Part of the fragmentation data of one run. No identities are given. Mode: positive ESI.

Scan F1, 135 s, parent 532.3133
1) [119.0864]=1000
2) [120.0896]=310
3) [133.0647]=186
4) [134.0676]=63
5) [237.1639]=36
6) [238.1710]=41
7) [263.1307]=78
8) [264.1337]=82
9) [275.2786]=42
10) [307.1170]=50
11) [308.1236]=105
12) [342.3060]=61
13) [343.3128]=70
14) [347.3090]=46
15) [397.1955]=62
16) [398.2037]=127
17) [411.1877]=61
18) [412.1819]=149
19) [412.2755]=32
20) [473.2610]=230
21) [473.3116]=255
22) [530.5911]=44

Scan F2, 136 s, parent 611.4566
1) [184.0743]=86
2) [295.1935]=1000
3) [313.2067]=434
4) [331.2148]=39
5) [355.2125]=93
6) [524.3699]=305
7) [551.4345]=982
8) [553.2515]=35
9) [569.4440]=143
10) [611.4583]=203

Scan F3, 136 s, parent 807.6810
1) [184.0732]=32
2) [295.1936]=460
3) [313.2050]=270
4) [487.2803]=60
5) [546.3586]=68
6) [551.4310]=1000
7) [569.4542]=160
8) [649.3940]=152
9) [651.3964]=55
10) [789.4935]=71
11) [789.5498]=51
12) [807.6794]=740

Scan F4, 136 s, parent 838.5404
1) [151.0962]=172
2) [184.0746]=119
3) [185.0800]=59
4) [333.2990]=192
5) [350.3274]=472
6) [433.1562]=47
7) [453.7740]=35
8) [454.2590]=52
9) [489.2156]=77
10) [489.2304]=18
11) [524.3743]=38
12) [531.3833]=28
13) [546.3472]=19
14) [549.2971]=38
15) [550.3015]=29
16) [582.2961]=109
17) [778.6147]=46
18) [797.2820]=104
19) [802.5370]=586
20) [802.5895]=81
21) [808.5307]=35
22) [820.5140]=154
23) [820.5609]=257
24) [838.5493]=1000

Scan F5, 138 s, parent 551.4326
1) [119.0865]=261
2) [120.0899]=130
3) [133.0654]=53
4) [184.0736]=704
5) [185.0791]=115
6) [236.1473]=38
7) [237.1659]=52
8) [264.1325]=36
9) [295.1956]=945
10) [297.1380]=32
11) [309.1358]=67
12) [310.1379]=45
13) [313.2065]=413
14) [331.2137]=47
15) [399.2157]=45
16) [400.2210]=39
17) [414.2015]=88
18) [487.2817]=100
19) [533.3828]=48
20) [534.2935]=1000
21) [549.6539]=38
22) [551.4348]=619

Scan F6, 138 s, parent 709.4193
1) [184.0745]=103
2) [453.1964]=123
3) [459.2216]=33
4) [471.2046]=50
5) [510.7600]=139
6) [511.2689]=122
7) [543.3604]=36
8) [543.8441]=36
9) [562.3196]=201
10) [562.8228]=55
11) [649.3338]=39
12) [649.4076]=1000
13) [649.4507]=59
14) [651.4344]=79
15) [651.4601]=39
16) [667.4040]=40
17) [709.4257]=428

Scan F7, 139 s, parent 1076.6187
1) [487.2815]=43
2) [524.3766]=62
3) [546.3521]=1000
4) [819.5646]=94
5) [820.5671]=160
6) [1076.6256]=397

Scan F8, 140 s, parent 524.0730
1) [86.0980]=79
2) [104.1080]=323
3) [125.0003]=113
4) [166.0633]=45
5) [184.0737]=1000
6) [258.1107]=83
7) [341.3062]=175
8) [447.2874]=74
9) [506.3617]=960

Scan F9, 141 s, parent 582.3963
1) [184.0731]=104
2) [506.3600]=66
3) [524.3713]=1000

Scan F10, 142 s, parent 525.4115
1) [86.0982]=70
2) [104.1084]=316
3) [105.1114]=121
4) [125.0005]=117
5) [166.0633]=37
6) [184.0738]=1000
7) [185.0768]=515
8) [258.1109]=52
9) [341.3060]=35
10) [342.3094]=146
11) [448.2918]=56
12) [507.3650]=966
13) [523.6940]=101

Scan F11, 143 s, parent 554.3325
1) [104.1067]=83
2) [184.0713]=32
3) [203.0045]=60
4) [223.0657]=79
5) [281.0485]=42
6) [321.0275]=383
7) [323.9692]=44
8) [355.0670]=32
9) [355.0844]=44
10) [371.0943]=72
11) [377.0919]=1000
12) [433.1542]=286
13) [481.1368]=106
14) [487.2921]=70
15) [496.3355]=31
16) [535.4885]=33
17) [537.1919]=986
18) [537.3998]=63
19) [546.3369]=38
20) [554.3327]=502

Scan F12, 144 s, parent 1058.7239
1) [524.3702]=59
2) [525.3771]=10
3) [538.3841]=7
4) [546.3492]=28
5) [797.0338]=9
6) [1047.7325]=192
7) [1048.7389]=19
8) [1058.7202]=1000

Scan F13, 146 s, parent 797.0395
1) [104.1071]=51
2) [184.0726]=54
3) [487.2796]=136
4) [506.3608]=82
5) [524.3693]=680
6) [546.3532]=812
7) [797.0394]=1000

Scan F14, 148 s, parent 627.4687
1) [104.1079]=159
2) [184.0720]=30
3) [219.1742]=17
4) [506.3572]=6
5) [511.2845]=7
6) [524.3669]=118
7) [525.3711]=96
8) [525.4034]=26
9) [526.3770]=140
10) [567.3110]=90
11) [627.4673]=1000

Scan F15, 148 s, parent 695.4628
1) [104.1087]=74
2) [262.0805]=36
3) [554.3358]=1000
4) [562.3190]=75
5) [580.5349]=117
6) [605.1932]=31
7) [661.1956]=31
8) [678.4418]=39
9) [695.4583]=471

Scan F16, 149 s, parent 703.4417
1) [104.1133]=22
2) [184.0720]=211
3) [421.2473]=23
4) [430.1008]=38
5) [504.3036]=42
6) [510.7677]=29
7) [510.7781]=151
8) [520.3605]=30
9) [524.3746]=81
10) [530.3704]=60
11) [531.3715]=56
12) [536.3522]=34
13) [561.8387]=90
14) [562.3199]=286
15) [562.3328]=112
16) [562.3678]=18
17) [563.3288]=35
18) [659.4216]=278
19) [686.4203]=39
20) [703.4520]=1000

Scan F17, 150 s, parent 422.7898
1) [88.1221]=25
2) [104.1046]=23
3) [104.1136]=22
4) [112.9918]=49
5) [133.0855]=30
6) [136.9310]=40
7) [137.1392]=25
8) [162.9470]=43
9) [166.0591]=21
10) [184.0733]=281
11) [192.9552]=28
12) [192.9646]=24
13) [195.1219]=27
14) [208.0013]=27
15) [210.9643]=31
16) [223.1132]=27
17) [224.1032]=32
18) [236.9798]=28
19) [240.0997]=103
20) [254.9942]=38
21) [282.1609]=100
22) [296.0591]=98
23) [319.2848]=22
24) [321.2110]=231
25) [322.2119]=47
26) [323.2261]=267
27) [339.2168]=76
28) [340.2329]=29
29) [341.2319]=40
30) [341.2476]=29
31) [381.2305]=24
32) [387.1172]=24
33) [387.2798]=46
34) [387.3261]=92
35) [405.3703]=36
36) [422.7922]=1000

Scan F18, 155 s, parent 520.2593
1) [147.0210]=82
2) [184.0752]=58
3) [241.0572]=34
4) [321.0309]=423
5) [377.0919]=1000
6) [433.1527]=405
7) [447.1695]=70
8) [503.2361]=876
9) [520.2599]=238

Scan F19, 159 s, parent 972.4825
1) [581.2440]=177
2) [637.3052]=1000
3) [638.3114]=46
4) [654.3323]=324
5) [972.4828]=186

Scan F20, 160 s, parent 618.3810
1) [88.1126]=490
2) [89.1230]=17
3) [235.1490]=37
4) [531.2691]=42
5) [531.2879]=84
6) [618.3813]=1000

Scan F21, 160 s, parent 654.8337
1) [337.0238]=106
2) [393.0865]=107
3) [469.1173]=67
4) [525.1796]=281
5) [526.1824]=53
6) [581.2409]=818
7) [582.2466]=219
8) [637.3033]=1000
9) [638.3091]=571

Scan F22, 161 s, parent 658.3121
1) [337.0235]=34
2) [393.0874]=36
3) [525.1812]=72
4) [528.1875]=41
5) [529.1931]=39
6) [581.2375]=122
7) [582.2464]=70
8) [584.2459]=136
9) [585.2537]=287
10) [637.3120]=55
11) [638.3065]=81
12) [640.3123]=79
13) [641.3164]=1000

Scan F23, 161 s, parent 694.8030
1) [59.0639]=78
2) [147.1178]=35
3) [184.0767]=36
4) [393.0820]=45
5) [407.2483]=30
6) [525.1832]=102
7) [579.5301]=594
8) [581.2443]=492
9) [637.3093]=1000
10) [654.3464]=58
11) [656.2783]=310
12) [665.3030]=200
13) [676.4604]=54
14) [677.3715]=69
15) [686.2900]=422
16) [686.3441]=59
17) [694.8018]=998

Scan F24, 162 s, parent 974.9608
1) [581.2391]=161
2) [582.2432]=88
3) [583.2474]=61
4) [637.3056]=1000
5) [638.3070]=468
6) [639.3115]=359
7) [640.3137]=133
8) [641.3178]=45
9) [654.3286]=185
10) [655.3319]=93
11) [656.3339]=78
12) [657.3432]=44
13) [659.2858]=502
14) [966.4420]=33
15) [974.9600]=718

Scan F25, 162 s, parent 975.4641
1) [525.1830]=31
2) [581.2427]=171
3) [582.2475]=86
4) [637.3054]=1000
5) [638.3080]=489
6) [639.3111]=133
7) [640.3148]=74
8) [654.3287]=210
9) [655.3343]=112
10) [656.3306]=38
11) [659.2876]=743
12) [660.2891]=309
13) [966.9479]=63
14) [975.4630]=895

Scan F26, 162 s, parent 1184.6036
1) [397.2000]=50
2) [531.2738]=1000
3) [548.3002]=108
4) [637.3024]=104
5) [654.3306]=35
6) [1184.5981]=476

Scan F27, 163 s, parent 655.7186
1) [337.0250]=49
2) [393.0873]=48
3) [394.0913]=40
4) [470.1225]=34
5) [525.1815]=79
6) [526.1847]=166
7) [581.2438]=168
8) [582.2462]=489
9) [637.3066]=76
10) [638.3078]=1000
11) [639.3191]=70

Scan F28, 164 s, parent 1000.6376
1) [151.0968]=353
2) [347.3164]=406
3) [364.3428]=1000
4) [582.2446]=37
5) [637.3065]=102
6) [638.3094]=31
7) [1000.6405]=383

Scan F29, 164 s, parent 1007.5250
1) [88.1134]=45
2) [354.3372]=52
3) [369.2985]=56
4) [370.2988]=78
5) [371.3047]=35
6) [581.2408]=135
7) [637.3062]=1000
8) [638.3098]=110
9) [654.3322]=234
10) [655.3309]=41
11) [724.4097]=685
12) [725.4183]=54
13) [737.2846]=42
14) [947.5145]=242
15) [990.6309]=50
16) [1007.5244]=240

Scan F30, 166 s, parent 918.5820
1) [282.2746]=36
2) [531.2719]=36
3) [581.2468]=292
4) [637.3031]=1000
5) [918.5815]=842

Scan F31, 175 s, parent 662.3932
1) [88.1134]=134
2) [184.0721]=61
3) [433.1567]=8
4) [435.8839]=16
5) [506.2935]=17
6) [531.2855]=28
7) [601.2130]=32
8) [602.2311]=86
9) [602.2735]=14
10) [602.2891]=16
11) [645.3376]=19
12) [662.3960]=1000

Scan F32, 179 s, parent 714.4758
1) [184.0739]=224
2) [184.1437]=9
3) [219.1761]=26
4) [220.1811]=8
5) [554.2462]=20
6) [654.3622]=13
7) [669.3414]=9
8) [714.4704]=1000

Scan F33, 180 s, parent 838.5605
1) [184.0733]=212
2) [802.5389]=494
3) [820.5471]=684
4) [838.5536]=1000

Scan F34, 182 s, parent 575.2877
1) [223.0505]=34
2) [271.2052]=51
3) [279.1140]=84
4) [321.0254]=61
5) [335.1777]=177
6) [377.0901]=171
7) [433.1548]=1000
8) [575.2863]=139

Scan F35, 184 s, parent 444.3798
1) [59.0624]=545
2) [175.9180]=20
3) [214.9564]=17
4) [323.2258]=66
5) [324.2361]=102
6) [342.2425]=43
7) [444.3771]=1000

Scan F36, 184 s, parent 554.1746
1) [184.0718]=56
2) [207.0292]=60
3) [223.0647]=256
4) [225.0419]=39
5) [267.0013]=132
6) [281.0539]=206
7) [285.0108]=45
8) [297.0862]=83
9) [299.0608]=36
10) [355.0699]=815
11) [371.1016]=1000
12) [420.1913]=129
13) [537.1569]=120
14) [552.5093]=49
15) [554.1738]=240

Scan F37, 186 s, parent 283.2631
1) [57.0716]=50
2) [83.0877]=181
3) [96.9503]=65
4) [97.0740]=174
5) [97.1033]=22
6) [102.9668]=329
7) [114.9623]=642
8) [121.0989]=24
9) [125.0950]=25
10) [149.1291]=81
11) [162.9887]=225
12) [163.0291]=113
13) [163.1405]=28
14) [163.1522]=56
15) [171.0285]=390
16) [191.1771]=122
17) [223.0480]=64
18) [227.0842]=67
19) [247.2353]=238
20) [247.2576]=104
21) [265.2546]=639
22) [283.2605]=1000

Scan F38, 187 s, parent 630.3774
1) [100.1103]=258
2) [119.0863]=104
3) [219.1713]=34
4) [263.1248]=50
5) [307.1257]=121
6) [397.1923]=168
7) [411.1857]=62
8) [531.2799]=665
9) [613.3254]=38
10) [630.3784]=1000

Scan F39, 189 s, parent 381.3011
1) [67.0524]=6
2) [103.1354]=7
3) [109.1038]=14
4) [150.0266]=7
5) [172.9467]=11
6) [191.1796]=10
7) [195.1231]=15
8) [196.1262]=6
9) [255.1659]=14
10) [260.9520]=27
11) [260.9655]=7
12) [260.9774]=6
13) [277.1316]=7
14) [278.9640]=13
15) [278.9751]=7
16) [321.2011]=26
17) [323.2253]=184
18) [335.2221]=6
19) [341.2387]=80
20) [363.2973]=13
21) [363.3190]=32
22) [364.1712]=7
23) [364.3167]=43
24) [381.2989]=1000

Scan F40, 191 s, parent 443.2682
1) [309.2105]=368
2) [323.2260]=1000
3) [327.2200]=140
4) [341.2372]=406
5) [383.2458]=277
6) [401.2596]=67
7) [443.2660]=428

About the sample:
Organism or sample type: Rattus norvegicus
Feeding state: Fed
Genotype: high capacity runner
Treatment: ad libitum feeding
Time: 52 weeks of diet
Material: plasma
Method: reversed phase LC-QTOF
Data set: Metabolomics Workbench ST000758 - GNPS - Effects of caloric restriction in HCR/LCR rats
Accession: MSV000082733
